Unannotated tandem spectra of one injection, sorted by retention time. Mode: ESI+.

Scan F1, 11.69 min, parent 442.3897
81.070	12
83.086	32
85.101	10
95.086	32
97.101	16
109.101	28
111.117	9
123.117	18
125.133	5
137.133	15
151.148	46
165.164	14
179.180	9
193.195	4
197.154	5
221.227	4
235.242	3
249.258	4
263.273	9
309.279	3
319.336	18
329.320	4
347.331	30
365.342	100
375.326	11
393.336	5
411.347	14

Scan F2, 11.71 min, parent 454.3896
81.070	19
83.086	73
95.086	44
97.101	29
109.101	49
111.081	16
111.117	30
113.060	29
121.102	26
123.117	33
129.091	33
135.117	35
137.132	32
143.107	15
151.112	23
175.148	33
193.159	100
211.169	18
221.154	56
257.174	27
277.252	52
359.331	44
369.318	16
371.164	22
372.166	72
377.342	38
387.326	75
405.337	90

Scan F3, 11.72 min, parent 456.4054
81.070	3
83.086	9
95.086	4
109.101	9
121.101	3
129.091	4
135.117	4
137.096	4
137.133	4
141.091	3
151.112	10
161.097	4
175.149	6
183.139	3
193.159	15
211.133	100
221.154	11
257.175	6
365.343	7
393.337	31
411.346	4

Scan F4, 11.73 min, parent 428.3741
83.086	27
109.101	5
111.080	5
113.060	16
119.086	4
121.101	9
123.117	6
129.091	34
133.101	7
135.117	20
137.096	6
137.133	19
151.112	12
165.164	4
175.148	32
193.159	100
203.143	4
211.169	17
221.154	48
239.164	5
257.175	25
283.263	6
365.342	5
393.337	3
411.347	4

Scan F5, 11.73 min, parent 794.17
91.057	38
107.052	9
114.073	3
149.045	9
163.061	7
167.056	21
181.071	16
225.043	6
239.095	5
297.046	4
299.061	5
324.987	4
341.017	5
342.997	6
344.977	15
357.013	15
359.029	61
371.066	12
415.037	10
445.084	100
534.970	5
608.990	8
727.109	4

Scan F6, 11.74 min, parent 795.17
91.058	55
107.052	13
149.045	10
163.061	7
167.056	26
168.056	5
181.071	19
225.044	6
239.095	5
299.061	5
342.998	5
343.998	6
344.977	12
345.977	11
357.013	12
358.013	9
359.029	48
360.029	44
371.065	10
372.066	11
415.037	8
416.038	10
445.084	68
446.085	100
535.972	6
609.990	12
714.055	6
728.106	7

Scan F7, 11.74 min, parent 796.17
91.057	75
107.052	15
149.045	11
163.061	9
167.056	30
181.071	25
225.043	8
239.096	7
299.064	5
344.975	12
346.974	9
357.012	12
358.013	7
359.030	46
360.029	24
361.027	42
371.065	12
372.067	6
373.063	11
415.038	8
417.034	11
445.084	65
446.084	47
447.082	100
536.970	9
610.988	15
715.053	9
729.106	8

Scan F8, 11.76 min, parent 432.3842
81.070	13
83.086	5
91.054	7
93.070	100
95.086	6
97.101	5
98.097	22
105.070	7
107.086	15
109.101	10
110.096	19
111.117	4
121.101	4
123.117	3
125.096	5
133.101	80
135.117	6
149.133	4
150.128	13
151.112	58
167.154	4
168.139	52
247.242	6
265.253	6
282.279	16
362.342	4

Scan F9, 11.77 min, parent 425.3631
81.070	21
83.086	40
85.101	21
95.086	61
97.101	20
109.101	36
111.117	12
123.117	35
125.133	5
137.133	30
151.148	90
153.128	5
165.164	12
179.180	7
193.195	6
197.154	9
207.211	5
221.227	11
235.242	11
249.221	5
249.258	9
263.273	16
319.336	24
329.320	13
347.331	49
365.342	100
375.326	29
393.337	20

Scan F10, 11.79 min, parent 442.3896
81.070	13
83.086	100
85.101	8
95.086	27
97.101	17
109.101	23
111.117	11
123.117	71
125.133	5
135.117	5
137.133	56
143.107	13
151.148	32
165.164	8
169.123	4
221.227	12
239.237	26
249.258	5
263.273	11
267.232	28
319.336	32
329.320	11
347.331	50
365.342	83
375.326	28
393.337	15
411.347	24
425.362	5

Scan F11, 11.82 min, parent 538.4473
95.086	17
109.101	19
119.086	53
121.101	100
123.081	98
123.117	18
133.101	20
137.133	36
147.117	17
151.112	17
161.133	74
165.127	18
179.143	29
189.128	21
207.138	46
239.237	28
267.232	22
305.284	24
411.363	21
425.379	24
429.374	39
443.389	27
447.389	25
453.373	41
461.400	51
471.384	86
489.395	53
521.420	21

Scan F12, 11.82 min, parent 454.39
81.070	19
83.086	20
95.086	38
97.101	18
109.101	41
111.117	14
113.060	23
121.101	14
123.081	10
123.117	35
135.117	17
137.133	21
147.117	30
151.112	12
165.128	12
209.154	11
221.190	25
235.242	12
249.258	44
263.239	16
277.253	63
359.331	29
369.315	28
372.166	26
377.342	23
387.326	100
405.337	34
437.362	20

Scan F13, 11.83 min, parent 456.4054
81.070	12
83.086	100
95.086	21
97.101	17
109.101	21
111.117	5
123.117	64
137.133	44
143.107	15
151.112	6
151.149	5
211.133	13
239.238	20
267.232	47
319.335	24
329.319	5
347.331	48
365.342	99
371.162	23
375.327	29
379.358	6
389.337	6
393.338	14
407.346	14
411.348	39
425.363	13
438.411	5
447.346	5

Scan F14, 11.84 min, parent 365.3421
81.070	43
83.086	38
93.070	8
95.086	62
97.101	17
107.085	10
109.101	50
111.117	8
121.101	11
123.117	100
133.101	7
135.117	22
137.133	76
147.116	7
149.133	19
151.148	18
161.132	8
163.148	15
165.164	10
175.148	7
177.164	17
189.163	9
191.179	11
203.179	4
205.195	4
263.273	4
315.304	20
319.335	11

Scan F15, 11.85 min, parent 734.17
91.058	44
107.052	15
149.045	22
163.061	17
167.056	55
181.071	36
225.043	4
237.080	12
239.095	8
269.069	15
283.031	9
285.010	4
297.046	30
299.061	16
344.977	16
359.029	10
371.065	29
418.997	6
431.031	7
445.084	9
447.347	4
460.952	51
478.962	22
534.972	8
549.023	21
565.017	4
639.039	6
653.089	100

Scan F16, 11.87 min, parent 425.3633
81.070	11
83.086	100
95.086	15
97.101	14
109.101	18
111.081	4
111.117	8
123.117	64
125.133	4
135.117	4
137.133	45
143.107	11
151.112	3
151.148	5
165.164	4
169.123	3
221.227	9
239.237	25
263.273	6
267.232	23
283.263	3
319.336	23
329.321	7
347.331	31
365.342	22
375.327	13
411.347	4

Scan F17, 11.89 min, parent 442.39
81.070	9
83.086	100
85.101	5
95.086	13
97.101	18
109.101	17
111.081	5
111.117	12
123.117	60
125.133	6
129.091	5
137.133	43
143.107	16
151.112	5
151.148	5
169.122	6
221.227	8
223.242	5
239.237	24
263.273	5
267.232	30
319.336	27
329.320	10
347.331	47
365.342	56
375.326	21
411.347	21
425.363	5

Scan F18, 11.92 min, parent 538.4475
95.086	13
97.101	14
109.101	19
119.086	49
121.101	93
123.081	100
133.101	14
137.133	29
147.117	15
151.076	13
161.133	86
165.128	19
179.143	22
189.128	18
207.138	47
239.237	21
267.232	23
305.283	20
411.363	20
425.379	22
429.374	40
443.389	23
447.389	20
453.374	33
461.400	38
471.384	90
489.395	48
521.421	21

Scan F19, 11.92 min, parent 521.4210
81.070	13
95.085	18
97.101	18
107.086	15
109.102	19
119.086	53
121.101	94
123.081	100
123.117	17
135.117	13
137.133	32
147.117	15
151.076	18
161.133	74
179.143	22
189.128	14
207.138	39
239.238	23
279.268	13
305.283	31
411.361	20
425.379	15
429.375	29
443.389	13
453.375	23
461.400	21
471.384	53
489.394	15

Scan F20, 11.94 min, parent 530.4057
81.070	16
83.086	6
87.044	26
95.086	5
97.101	6
99.081	79
105.055	4
109.101	4
111.117	5
121.102	3
129.091	8
149.133	3
173.118	13
185.118	25
203.128	7
247.243	10
265.253	13
283.264	9
361.312	3
389.305	6
409.332	16
447.346	3
513.379	100
530.406	12

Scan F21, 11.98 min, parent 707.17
91.058	16
93.054	3
223.064	3
225.063	3
287.009	3
300.062	3
301.060	10
302.060	7
356.073	7
357.070	9
358.071	14
359.067	8
361.026	7
362.029	7
374.101	3
432.089	3
587.415	63
707.179	100

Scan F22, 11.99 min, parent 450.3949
95.086	3
109.101	12
137.096	4
154.123	67
186.149	100

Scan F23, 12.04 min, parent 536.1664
91.057	13
149.045	13
167.056	32
223.064	4
225.043	5
239.095	9
281.051	10
283.030	8
299.062	100
344.977	16
359.029	9
415.037	12
503.108	4

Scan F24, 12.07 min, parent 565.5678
281.295	32
282.279	100
299.306	23
309.327	33
310.311	99
327.337	20
565.560	16

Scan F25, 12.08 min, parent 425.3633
81.070	24
83.086	60
85.101	19
95.086	40
97.101	55
107.086	12
109.101	58
111.117	38
121.101	12
123.117	53
125.133	7
135.117	12
137.133	25
147.117	7
151.112	16
151.148	23
153.128	7
170.155	18
179.107	14
249.258	16
263.274	43
282.280	19
319.337	68
329.322	13
347.332	89
365.341	24
375.328	25
393.337	100

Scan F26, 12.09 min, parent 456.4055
81.070	9
83.086	100
85.101	5
95.086	18
97.101	16
109.101	21
111.117	8
123.117	65
137.133	48
143.107	13
151.148	12
165.164	5
235.242	6
253.253	23
263.273	5
277.289	8
281.248	27
333.352	25
343.336	8
347.330	6
361.347	37
365.342	7
371.164	5
379.358	55
389.342	20
407.352	10
425.363	17
447.349	5

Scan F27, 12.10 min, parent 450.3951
95.086	4
109.101	11
137.096	4
154.123	62
186.149	100

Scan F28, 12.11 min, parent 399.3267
83.086	11
101.096	3
125.133	40
199.073	5
203.107	10
259.170	71
299.162	2
399.326	100

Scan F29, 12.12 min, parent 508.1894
223.064	3
237.080	100
372.167	16

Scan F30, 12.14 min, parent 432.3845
81.070	3
91.054	24
93.070	41
95.086	6
107.086	5
109.101	3
110.097	3
117.070	3
119.086	90
121.102	3
136.112	100
138.128	5
151.112	39
168.139	39
170.155	4
400.358	8

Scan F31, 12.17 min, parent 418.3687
81.070	3
83.086	5
91.054	13
93.070	36
95.086	20
109.102	14
110.097	5
119.086	27
136.112	28
137.096	18
154.123	100
247.243	5
282.278	21
377.289	12

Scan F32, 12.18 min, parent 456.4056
81.070	13
83.086	100
85.101	7
95.086	17
97.101	23
109.101	18
111.080	6
111.117	13
123.117	67
125.133	7
135.117	4
137.133	47
143.107	15
151.112	6
151.148	7
235.243	4
253.253	23
277.291	7
281.247	29
333.352	28
343.337	10
347.331	7
361.347	43
379.358	56
389.342	24
425.366	17
439.379	4
447.348	7

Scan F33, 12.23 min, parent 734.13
91.058	25
107.052	33
149.045	13
163.061	21
167.056	34
181.071	48
282.994	10
297.046	18
357.013	7
403.055	33
418.997	9
431.033	8
460.953	21
476.944	7
478.959	8
494.956	13
518.938	6
520.952	6
534.971	100
536.949	7
550.966	26
552.980	19
565.018	12
581.010	9
639.037	69
657.045	5
671.061	10
685.078	40

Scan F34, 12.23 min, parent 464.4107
81.070	5
133.101	4
168.139	75
200.165	100
432.384	7

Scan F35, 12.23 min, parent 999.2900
91.058	96
114.074	4
149.045	14
167.056	43
223.064	19
225.043	25
227.023	4
239.097	8
268.979	9
281.052	11
283.032	4
285.010	79
286.010	31
299.062	83
300.063	26
303.020	9
342.999	8
344.977	8
355.071	100
356.072	55
359.029	75
360.031	39
371.103	23
372.103	11
373.082	10
374.082	4
429.089	25
430.090	15

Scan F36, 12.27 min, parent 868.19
91.058	38
107.052	12
149.045	9
163.061	6
167.056	24
181.071	19
225.043	6
237.079	6
239.096	4
285.010	4
297.045	5
299.062	7
324.986	4
341.018	5
342.997	6
344.977	22
357.012	14
359.029	54
371.066	19
400.985	4
415.037	17
418.997	22
445.084	100
460.953	4
489.057	5
594.937	7
683.007	4
787.076	5

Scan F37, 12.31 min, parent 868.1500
91.057	100
107.052	35
149.045	28
163.061	21
167.056	67
181.071	57
225.043	14
237.079	37
239.095	16
283.030	13
285.010	14
297.046	25
299.062	33
344.977	49
357.013	21
359.029	61
371.065	68
415.037	22
418.996	36
431.032	37
445.084	98
460.953	18
505.050	20
594.939	34
612.947	10
668.956	10
683.007	15
787.075	42

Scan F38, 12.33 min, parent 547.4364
83.049	59
83.086	23
95.086	100
97.101	57
109.101	27
123.081	80
123.117	25
145.102	24
173.096	58
179.144	23
191.107	53
192.112	24
201.164	37
229.159	70
247.170	25
305.284	34
343.336	37
345.316	69
405.337	66
415.321	23
443.390	49
471.384	32
483.418	31
489.393	26
493.402	45
501.431	95
511.414	34
529.426	32

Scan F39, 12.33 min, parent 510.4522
81.070	21
83.086	28
85.101	9
95.086	34
97.101	18
107.085	6
109.101	30
121.102	6
123.117	53
139.075	8
151.112	7
153.128	7
263.273	8
264.268	44
277.289	30
291.265	6
305.285	7
319.335	9
347.366	6
363.330	7
391.360	9
401.419	10
429.411	59
447.421	100
457.402	20
475.414	37
492.453	6
493.425	40

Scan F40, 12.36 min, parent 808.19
91.058	68
107.052	27
149.045	32
163.061	30
167.056	62
181.071	90
225.043	8
237.079	50
239.095	18
285.010	19
297.046	22
299.061	23
342.996	7
344.977	8
357.013	19
359.029	58
371.065	92
400.984	8
418.996	36
445.029	6
445.084	100
460.952	6
505.049	20
534.970	47
552.981	14
608.991	6
713.058	6
727.113	45

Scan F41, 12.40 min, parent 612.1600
91.057	15
223.064	35
225.043	35
227.022	5
281.051	12
283.030	6
285.010	18
297.082	11
299.061	100
355.070	56
371.102	3
373.080	6

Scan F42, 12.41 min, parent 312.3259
83.086	1
85.101	1
88.076	7
97.101	1
100.076	1
102.091	5
116.107	2
130.123	1
312.327	100

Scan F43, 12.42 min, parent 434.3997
79.055	14
93.070	29
95.086	7
121.101	57
138.128	73
152.144	5
153.128	100
170.154	8
402.373	20

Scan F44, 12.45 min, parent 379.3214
81.070	4
83.086	4
93.070	4
95.086	79
97.101	29
109.101	4
119.086	22
121.101	4
123.081	100
123.117	4
133.101	6
137.096	5
149.133	3
219.211	8
237.222	8
255.232	7
315.305	4
333.315	14
361.311	32
379.322	45

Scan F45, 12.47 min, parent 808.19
91.057	21
107.052	11
149.045	4
163.061	8
167.056	12
181.071	19
225.043	5
237.081	4
285.010	5
297.046	20
342.998	7
357.013	13
359.029	50
371.065	42
418.994	4
445.084	100
534.971	3
727.108	5

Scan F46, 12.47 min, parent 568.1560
91.057	28
107.052	7
149.045	12
163.061	28
167.056	27
181.071	71
237.080	10
239.095	3
283.030	6
297.046	31
299.061	28
344.977	64
359.028	7
415.037	50
418.995	4
431.033	9
519.103	100

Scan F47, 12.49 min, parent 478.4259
81.070	4
133.101	3
182.154	79
214.180	100
446.400	9

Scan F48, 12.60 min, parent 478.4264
81.070	5
182.154	82
214.181	100
446.402	6

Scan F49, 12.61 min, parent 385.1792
213.933	2
308.914	2
324.326	2
333.012	2
385.179	100

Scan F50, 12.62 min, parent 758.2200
91.057	36
149.045	16
167.056	37
221.084	6
225.043	19
227.023	3
239.095	25
281.051	10
283.031	6
285.010	10
299.062	100
341.017	4
343.000	5
344.977	17
355.071	12
359.029	38
415.038	13
429.090	11
503.109	5

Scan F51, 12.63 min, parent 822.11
91.058	86
107.052	4
149.045	41
167.056	100
181.071	7
225.043	15
239.095	19
283.030	7
285.010	18
299.062	51
344.977	29
355.070	4
359.029	14
371.066	39
418.997	22
447.347	4
460.952	16
478.961	9
534.971	52
552.981	11
594.935	19
608.985	6
612.946	7
652.928	7
668.957	96
686.964	10
757.029	32
787.069	10

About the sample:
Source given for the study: environmental samples
Mass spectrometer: Q Exactive
Material: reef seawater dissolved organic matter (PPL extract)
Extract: solid-phase extraction (PPL)
Setting: coral reef, Moorea
Study: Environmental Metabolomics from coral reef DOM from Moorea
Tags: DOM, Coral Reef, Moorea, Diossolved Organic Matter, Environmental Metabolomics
